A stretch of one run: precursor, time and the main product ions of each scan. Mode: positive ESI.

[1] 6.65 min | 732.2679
184.073 / 999
185.076 / 102

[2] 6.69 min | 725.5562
203.178 / 48
266.284 / 45
361.274 / 817
362.276 / 999
364.260 / 596
365.264 / 486
484.281 / 75
485.284 / 113
584.511 / 585
707.521 / 84

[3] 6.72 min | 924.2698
281.051 / 50
341.019 / 70
355.070 / 216
371.101 / 217
429.087 / 180
445.121 / 131
503.108 / 37
519.138 / 34
889.228 / 125
924.268 / 999

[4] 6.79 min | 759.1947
184.073 / 999
185.077 / 118
757.566 / 41

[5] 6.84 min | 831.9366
184.073 / 999
185.078 / 152
368.185 / 75
690.539 / 86
773.519 / 78
810.597 / 277
810.647 / 125
811.597 / 246
811.620 / 71
812.589 / 67

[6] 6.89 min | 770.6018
184.073 / 116
342.310 / 13
627.533 / 21
628.536 / 38
629.539 / 317
770.598 / 999

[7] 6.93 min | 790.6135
184.072 / 101
185.076 / 27
186.077 / 27
187.080 / 7
605.550 / 59
649.514 / 120
651.536 / 6
747.502 / 12
790.603 / 999

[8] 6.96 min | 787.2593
125.000 / 42
184.073 / 999
185.075 / 188
785.080 / 51

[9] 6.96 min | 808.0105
184.073 / 999
185.076 / 118
625.519 / 73
652.538 / 359
653.540 / 59
749.500 / 81
749.575 / 68
786.601 / 152
787.599 / 166
788.592 / 51

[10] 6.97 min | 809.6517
184.073 / 999
185.076 / 81
604.535 / 51
625.511 / 40
626.517 / 206
750.507 / 341
786.595 / 41

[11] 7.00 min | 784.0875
124.999 / 43
184.073 / 999
185.075 / 113
628.536 / 78
724.494 / 72

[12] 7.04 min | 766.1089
164.009 / 118
378.275 / 130
387.288 / 309
388.291 / 411
389.296 / 248
624.505 / 148
624.538 / 216
625.522 / 999
625.578 / 152
723.483 / 189

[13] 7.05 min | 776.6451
184.073 / 439
185.077 / 128
385.275 / 999
387.289 / 318
390.276 / 158
392.293 / 500
508.283 / 66
635.539 / 390
718.576 / 67
758.551 / 54

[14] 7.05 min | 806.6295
184.073 / 614
651.532 / 111
665.550 / 999

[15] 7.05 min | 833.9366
184.072 / 558
355.076 / 43
650.522 / 136
774.508 / 170
774.608 / 45
775.599 / 999
808.577 / 68

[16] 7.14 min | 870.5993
184.071 / 78
687.531 / 64
729.579 / 103
811.524 / 71
812.613 / 999
870.599 / 873

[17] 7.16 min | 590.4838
133.085 / 13
177.115 / 8
247.207 / 34
291.231 / 25
447.260 / 12
573.390 / 119
590.487 / 999

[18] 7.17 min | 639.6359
88.113 / 300
264.271 / 58
282.278 / 15
454.140 / 39
510.184 / 58
534.519 / 121
552.537 / 82
566.370 / 26
622.319 / 175
639.640 / 999

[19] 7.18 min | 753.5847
361.272 / 391
362.277 / 422
364.260 / 350
365.264 / 255
389.304 / 802
390.308 / 999
392.292 / 294
393.296 / 204
612.544 / 801
735.553 / 109

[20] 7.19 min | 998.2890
281.051 / 58
341.017 / 58
355.070 / 181
371.101 / 208
429.088 / 159
445.120 / 150
503.106 / 88
519.139 / 30
963.251 / 139
998.289 / 999

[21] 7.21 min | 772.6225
184.073 / 226
264.267 / 44
574.556 / 103
592.564 / 119
629.547 / 96
630.551 / 155
631.556 / 999
754.616 / 356

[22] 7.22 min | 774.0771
184.072 / 999
385.284 / 58
574.555 / 53
593.573 / 68
631.557 / 77
632.548 / 148
632.584 / 61
755.605 / 131
755.628 / 187
756.604 / 60

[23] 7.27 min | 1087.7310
957.674 / 999
1069.730 / 211
1087.726 / 659

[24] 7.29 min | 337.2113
59.063 / 999
337.214 / 741

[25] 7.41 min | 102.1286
60.047 / 782
60.084 / 196
102.129 / 999

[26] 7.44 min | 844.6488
184.072 / 103
197.080 / 470
548.535 / 114
659.591 / 319
741.474 / 84
784.513 / 442
785.546 / 253
786.598 / 999
809.603 / 210
827.612 / 654

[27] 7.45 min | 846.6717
184.073 / 93
705.580 / 845
788.615 / 999

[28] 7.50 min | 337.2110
59.062 / 999
337.212 / 602

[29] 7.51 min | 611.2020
311.256 / 296
312.260 / 190
313.272 / 237
337.274 / 161
339.289 / 267
340.293 / 266
355.070 / 260
356.071 / 427
575.504 / 208
576.509 / 999

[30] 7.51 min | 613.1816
313.264 / 42
339.281 / 36
340.293 / 50
355.068 / 53
356.071 / 119
357.068 / 89
358.068 / 104
577.511 / 59
578.513 / 180
613.180 / 999

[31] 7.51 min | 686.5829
294.232 / 95
312.240 / 98
339.290 / 618
340.293 / 999
341.295 / 540
386.278 / 181
387.282 / 139
391.285 / 165
651.529 / 279
669.535 / 635

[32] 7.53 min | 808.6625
184.073 / 906
185.076 / 72
262.254 / 51
264.269 / 85
610.594 / 93
625.514 / 96
628.604 / 303
667.565 / 999
749.512 / 130
790.655 / 784

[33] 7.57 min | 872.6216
184.073 / 28
687.628 / 143
731.597 / 491
814.630 / 282
872.617 / 999

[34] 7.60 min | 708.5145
495.264 / 105
551.325 / 144
607.391 / 211
663.452 / 507
708.510 / 999

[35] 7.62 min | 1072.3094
281.051 / 46
341.017 / 44
355.070 / 181
371.101 / 169
429.088 / 126
445.120 / 124
503.105 / 58
519.141 / 24
1037.269 / 138
1072.306 / 999

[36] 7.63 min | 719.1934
100.112 / 146
184.075 / 594
185.080 / 132
578.513 / 702
659.485 / 999

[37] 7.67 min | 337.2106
59.063 / 999
263.235 / 45
337.211 / 416

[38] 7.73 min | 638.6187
264.267 / 60
314.278 / 94
315.278 / 55
338.283 / 70
339.283 / 101
340.294 / 79
341.297 / 73
603.524 / 999
620.595 / 176
621.535 / 241

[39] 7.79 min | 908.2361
267.001 / 17
281.050 / 47
297.083 / 17
341.017 / 43
355.071 / 157
371.102 / 201
429.088 / 90
445.119 / 133
519.139 / 25
908.242 / 999

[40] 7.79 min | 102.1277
58.067 / 25
60.047 / 479
60.083 / 197
102.129 / 999

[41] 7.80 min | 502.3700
89.056 / 35
133.085 / 32
359.202 / 156
485.351 / 368
502.369 / 999

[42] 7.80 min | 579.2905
301.141 / 999
579.295 / 188

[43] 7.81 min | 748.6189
184.073 / 142
607.566 / 422
748.616 / 999

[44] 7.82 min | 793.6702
184.075 / 23
197.078 / 18
264.269 / 40
265.273 / 21
613.609 / 24
631.618 / 26
652.533 / 322
734.604 / 54
735.572 / 42
793.671 / 999

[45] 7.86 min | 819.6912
184.071 / 48
185.077 / 11
622.613 / 53
634.570 / 15
636.630 / 46
640.622 / 128
760.619 / 100
761.588 / 78
802.677 / 208
819.685 / 999

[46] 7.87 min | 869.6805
301.141 / 550
591.497 / 999
809.646 / 68

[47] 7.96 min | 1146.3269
281.051 / 62
341.017 / 62
355.069 / 211
371.101 / 232
429.088 / 206
445.120 / 190
503.107 / 83
519.136 / 45
1111.288 / 254
1146.324 / 999

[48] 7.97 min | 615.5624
313.274 / 69
314.278 / 181
315.279 / 197
316.282 / 95
340.293 / 128
341.296 / 179
342.298 / 102
580.529 / 999
598.542 / 92
615.565 / 678

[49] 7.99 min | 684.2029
207.031 / 34
221.084 / 73
266.999 / 29
281.052 / 49
295.104 / 20
341.018 / 230
355.071 / 170
400.983 / 34
429.089 / 408
684.202 / 999

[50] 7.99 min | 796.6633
184.070 / 20
264.271 / 48
604.604 / 13
616.603 / 133
618.621 / 25
634.609 / 50
655.567 / 61
737.542 / 12
737.571 / 13
796.659 / 999

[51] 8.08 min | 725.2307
59.062 / 86
335.130 / 89
496.270 / 47
553.327 / 67
609.395 / 135
643.526 / 733
664.456 / 72
665.469 / 435
667.523 / 96
725.228 / 999

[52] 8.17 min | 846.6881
631.617 / 186
649.631 / 309
661.613 / 73
788.615 / 129
811.683 / 999
829.698 / 435

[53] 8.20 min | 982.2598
281.050 / 34
341.018 / 35
355.067 / 139
371.100 / 167
429.086 / 81
445.120 / 121
503.108 / 19
519.134 / 29
850.675 / 17
982.258 / 999

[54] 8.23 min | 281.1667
149.022 / 547
150.026 / 897
151.028 / 999
205.082 / 58
206.088 / 95
207.091 / 215
281.166 / 356

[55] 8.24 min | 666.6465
264.268 / 165
342.308 / 159
343.309 / 133
364.290 / 195
369.299 / 269
547.472 / 199
630.623 / 273
631.555 / 447
648.628 / 999
649.568 / 273

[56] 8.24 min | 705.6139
59.063 / 203
405.294 / 141
406.301 / 152
407.318 / 634
408.319 / 870
410.337 / 235
599.505 / 161
600.510 / 999
670.539 / 121
688.561 / 544

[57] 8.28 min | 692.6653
301.140 / 307
302.143 / 213
395.315 / 370
413.266 / 639
414.269 / 999
421.329 / 430
573.488 / 548
577.513 / 141
657.566 / 69
692.663 / 909

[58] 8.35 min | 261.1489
98.976 / 999
99.977 / 718
140.005 / 243
159.030 / 388
201.069 / 146

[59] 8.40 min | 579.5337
301.141 / 615
579.535 / 999

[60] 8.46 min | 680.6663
59.063 / 58
381.301 / 211
383.315 / 419
407.315 / 609
409.331 / 221
495.266 / 161
551.328 / 198
575.504 / 748
607.391 / 288
663.454 / 999

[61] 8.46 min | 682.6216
383.312 / 187
384.319 / 170
385.324 / 109
408.318 / 267
409.321 / 226
553.342 / 130
576.503 / 114
577.509 / 752
609.396 / 210
665.460 / 999

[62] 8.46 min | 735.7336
88.112 / 275
184.072 / 96
185.076 / 18
264.268 / 29
612.609 / 16
630.614 / 214
648.635 / 77
735.736 / 999

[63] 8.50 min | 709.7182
59.064 / 288
88.113 / 999
411.348 / 229
559.512 / 346
604.523 / 294
604.623 / 392
608.400 / 311
622.600 / 464
664.460 / 480
674.634 / 362

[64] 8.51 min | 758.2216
147.065 / 21
207.031 / 18
221.084 / 43
281.051 / 203
341.018 / 96
355.070 / 72
415.036 / 69
429.089 / 124
503.108 / 181
758.221 / 999

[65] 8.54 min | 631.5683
252.263 / 25
262.252 / 138
263.255 / 125
264.267 / 75
265.271 / 57
601.605 / 27
613.552 / 34
613.604 / 88
613.637 / 29
631.561 / 999

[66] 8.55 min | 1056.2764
267.001 / 11
281.050 / 26
341.017 / 30
355.069 / 113
371.102 / 165
429.089 / 71
445.119 / 117
503.106 / 16
519.137 / 27
1056.277 / 999

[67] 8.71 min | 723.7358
59.063 / 76
88.113 / 106
495.269 / 109
551.334 / 109
607.392 / 186
618.616 / 71
663.454 / 999
664.454 / 43
706.502 / 159
723.730 / 538

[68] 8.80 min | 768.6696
341.300 / 43
467.376 / 230
495.405 / 179
579.537 / 185
599.501 / 180
609.187 / 46
627.537 / 570
647.499 / 102
653.547 / 56
768.666 / 999

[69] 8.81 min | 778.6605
88.113 / 39
221.047 / 95
461.292 / 41
473.331 / 187
547.474 / 43
725.612 / 61
728.576 / 48
743.620 / 742
761.638 / 130
778.662 / 999

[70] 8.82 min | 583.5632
313.276 / 542
565.554 / 999
566.557 / 71
566.576 / 47
583.565 / 672

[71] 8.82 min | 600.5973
295.227 / 41
313.275 / 494
341.303 / 46
383.318 / 49
439.367 / 42
565.559 / 999
583.466 / 76
583.563 / 538

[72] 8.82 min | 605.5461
223.046 / 9
271.204 / 6
279.114 / 22
335.176 / 12
569.612 / 14
587.625 / 11
605.547 / 999

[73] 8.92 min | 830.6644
184.073 / 54
689.641 / 828
771.481 / 44
830.669 / 999

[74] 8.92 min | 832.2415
221.084 / 64
281.051 / 112
341.018 / 42
355.070 / 320
415.036 / 42
429.087 / 72
503.108 / 70
577.121 / 32
815.214 / 20
832.238 / 999

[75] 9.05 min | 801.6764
59.063 / 7
139.125 / 8
184.072 / 108
219.174 / 30
741.575 / 6
783.670 / 5
783.772 / 9
784.607 / 7
784.674 / 5
801.679 / 999

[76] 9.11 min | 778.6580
221.047 / 127
461.291 / 63
473.330 / 197
489.326 / 38
491.341 / 37
725.613 / 92
731.591 / 43
743.621 / 755
761.635 / 129
778.657 / 999

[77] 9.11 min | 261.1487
98.975 / 999
98.981 / 215
99.978 / 324
102.126 / 109
139.995 / 384
158.997 / 545
159.034 / 136
160.040 / 547
201.026 / 460
201.055 / 690

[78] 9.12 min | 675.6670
360.352 / 177
640.628 / 999
675.666 / 130

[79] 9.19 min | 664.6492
439.207 / 13
440.207 / 20
495.263 / 33
496.270 / 84
551.329 / 23
552.333 / 85
607.392 / 16
608.392 / 147
646.639 / 8
664.647 / 999

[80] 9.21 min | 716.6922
59.063 / 232
699.604 / 21
716.692 / 999

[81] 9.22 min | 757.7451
100.112 / 109
184.072 / 49
337.242 / 263
338.245 / 224
397.299 / 71
398.293 / 48
697.585 / 999
757.741 / 759

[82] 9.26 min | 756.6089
184.073 / 30
337.241 / 117
416.309 / 10
551.502 / 10
573.489 / 13
696.587 / 226
697.473 / 18
756.604 / 999

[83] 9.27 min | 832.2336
184.074 / 44
221.084 / 29
281.051 / 59
341.019 / 19
355.071 / 171
429.087 / 28
503.111 / 24
601.519 / 28
649.512 / 16
832.241 / 999

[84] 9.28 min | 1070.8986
413.268 / 674
663.456 / 126
680.621 / 764
1070.897 / 999

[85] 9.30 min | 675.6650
360.353 / 144
640.629 / 999
675.666 / 140

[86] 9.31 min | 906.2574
221.083 / 32
281.050 / 36
295.103 / 12
341.018 / 39
355.069 / 115
415.035 / 11
429.088 / 178
503.107 / 17
889.232 / 15
906.259 / 999

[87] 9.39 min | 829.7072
184.072 / 88
197.080 / 59
624.518 / 77
645.488 / 55
646.489 / 413
770.477 / 264
770.506 / 80
796.636 / 999
812.629 / 57
812.658 / 89

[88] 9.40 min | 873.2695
59.063 / 44
184.073 / 314
185.078 / 24
617.510 / 17
688.635 / 36
813.517 / 17
873.269 / 999

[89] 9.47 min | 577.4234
149.130 / 22
163.151 / 17
177.164 / 19
197.080 / 294
237.114 / 25
367.336 / 18
531.424 / 18
545.400 / 36
559.419 / 31
577.424 / 999

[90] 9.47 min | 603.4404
135.118 / 11
147.117 / 9
197.080 / 196
237.117 / 15
263.123 / 11
407.368 / 13
419.371 / 10
571.413 / 20
585.433 / 27
603.440 / 999

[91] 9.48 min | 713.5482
197.080 / 172
237.113 / 17
411.344 / 14
439.380 / 29
440.387 / 24
468.418 / 22
552.518 / 17
580.535 / 35
631.487 / 16
713.551 / 999

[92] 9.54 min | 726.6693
453.394 / 240
467.405 / 108
467.430 / 39
481.421 / 180
495.440 / 75
509.453 / 116
523.476 / 40
551.495 / 73
685.433 / 220
726.662 / 999

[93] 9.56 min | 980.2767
221.085 / 47
281.052 / 103
295.104 / 21
341.019 / 50
355.071 / 111
415.037 / 29
429.090 / 174
503.108 / 150
963.250 / 35
980.278 / 999

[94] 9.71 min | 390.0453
88.111 / 178
111.040 / 359
149.020 / 578
355.275 / 999
373.219 / 146

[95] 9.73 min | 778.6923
221.046 / 54
473.328 / 87
505.426 / 52
507.439 / 50
521.454 / 80
533.453 / 34
549.486 / 40
743.621 / 383
761.632 / 71
778.682 / 999

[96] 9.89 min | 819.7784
520.445 / 174
521.457 / 254
522.460 / 416
546.461 / 244
547.472 / 236
548.475 / 999
573.489 / 189
574.492 / 442
576.507 / 202
802.702 / 162

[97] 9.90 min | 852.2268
546.775 / 31
547.766 / 196
548.772 / 188
549.779 / 130
575.483 / 21
597.477 / 49
610.882 / 23
611.872 / 158
612.885 / 126
852.227 / 999

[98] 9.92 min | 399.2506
88.110 / 73
197.080 / 361
211.098 / 128
275.124 / 113
283.156 / 103
338.971 / 75
367.215 / 89
381.249 / 172
381.332 / 106
399.250 / 999

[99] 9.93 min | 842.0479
137.098 / 310
184.076 / 270
355.068 / 999
551.491 / 467
569.453 / 633
599.509 / 325

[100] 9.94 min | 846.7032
547.469 / 435
548.476 / 821
549.479 / 889
551.493 / 275
573.482 / 521
574.491 / 837
575.494 / 999
600.506 / 371
601.510 / 513
829.718 / 742

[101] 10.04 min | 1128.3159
221.083 / 40
281.051 / 50
295.103 / 21
341.017 / 27
355.069 / 130
429.087 / 149
503.106 / 53
577.122 / 18
1111.291 / 51
1128.312 / 999

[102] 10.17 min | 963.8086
59.062 / 38
878.725 / 435
903.739 / 80
905.744 / 52
963.810 / 999

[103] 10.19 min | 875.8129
575.496 / 593
576.503 / 897
577.509 / 999
578.513 / 805
600.506 / 284
601.511 / 615
602.515 / 669
603.525 / 385
604.529 / 330
858.754 / 746

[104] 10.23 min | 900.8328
599.503 / 346
600.506 / 750
601.511 / 890
602.521 / 863
603.524 / 863
604.539 / 183
605.540 / 191
865.758 / 136
883.766 / 999
897.911 / 68

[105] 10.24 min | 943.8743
88.112 / 999
89.116 / 112
325.211 / 85
639.491 / 149
641.515 / 158
661.433 / 83
663.431 / 52
877.741 / 47
926.792 / 48

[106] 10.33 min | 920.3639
88.113 / 23
613.893 / 150
614.894 / 399
615.899 / 453
920.357 / 999

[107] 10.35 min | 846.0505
547.475 / 464
548.487 / 465
549.496 / 372
551.505 / 280
573.490 / 428
574.470 / 285
574.488 / 999
575.503 / 666
600.480 / 389
601.508 / 389

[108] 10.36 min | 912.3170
606.843 / 17
607.851 / 234
608.858 / 276
609.865 / 231
610.870 / 198
611.877 / 131
612.880 / 83
613.889 / 35
615.531 / 18
912.312 / 999

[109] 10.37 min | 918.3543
611.909 / 47
612.883 / 318
613.888 / 999
614.896 / 322
615.891 / 44
918.348 / 765

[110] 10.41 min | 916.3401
610.873 / 170
611.878 / 802
612.884 / 756
613.890 / 477
614.895 / 77
916.338 / 999

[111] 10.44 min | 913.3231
607.853 / 19
608.859 / 219
609.866 / 254
610.872 / 220
611.877 / 147
612.885 / 87
613.887 / 40
913.320 / 999

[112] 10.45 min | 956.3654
59.061 / 28
652.526 / 25
673.501 / 22
896.791 / 16
953.689 / 30
956.357 / 999

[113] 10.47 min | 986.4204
88.080 / 9
88.113 / 71
102.129 / 21
104.071 / 10
283.044 / 6
357.056 / 6
435.101 / 6
828.518 / 15
933.647 / 9
986.415 / 999

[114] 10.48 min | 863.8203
563.502 / 481
564.506 / 855
565.516 / 280
566.521 / 513
575.503 / 336
576.505 / 652
578.521 / 463
589.517 / 472
590.520 / 999
604.535 / 356

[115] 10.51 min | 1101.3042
267.002 / 44
281.050 / 42
341.016 / 67
355.068 / 136
371.102 / 162
429.091 / 89
445.121 / 123
446.125 / 55
503.104 / 60
1101.313 / 999

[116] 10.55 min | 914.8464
591.534 / 52
599.502 / 280
601.518 / 784
603.532 / 115
615.535 / 951
617.551 / 999
619.560 / 47
627.536 / 54
629.550 / 55
897.787 / 398

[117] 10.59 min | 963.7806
881.752 / 999

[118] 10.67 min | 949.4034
612.883 / 126
613.890 / 78
643.938 / 16
644.940 / 284
645.948 / 145
646.950 / 14
949.402 / 999

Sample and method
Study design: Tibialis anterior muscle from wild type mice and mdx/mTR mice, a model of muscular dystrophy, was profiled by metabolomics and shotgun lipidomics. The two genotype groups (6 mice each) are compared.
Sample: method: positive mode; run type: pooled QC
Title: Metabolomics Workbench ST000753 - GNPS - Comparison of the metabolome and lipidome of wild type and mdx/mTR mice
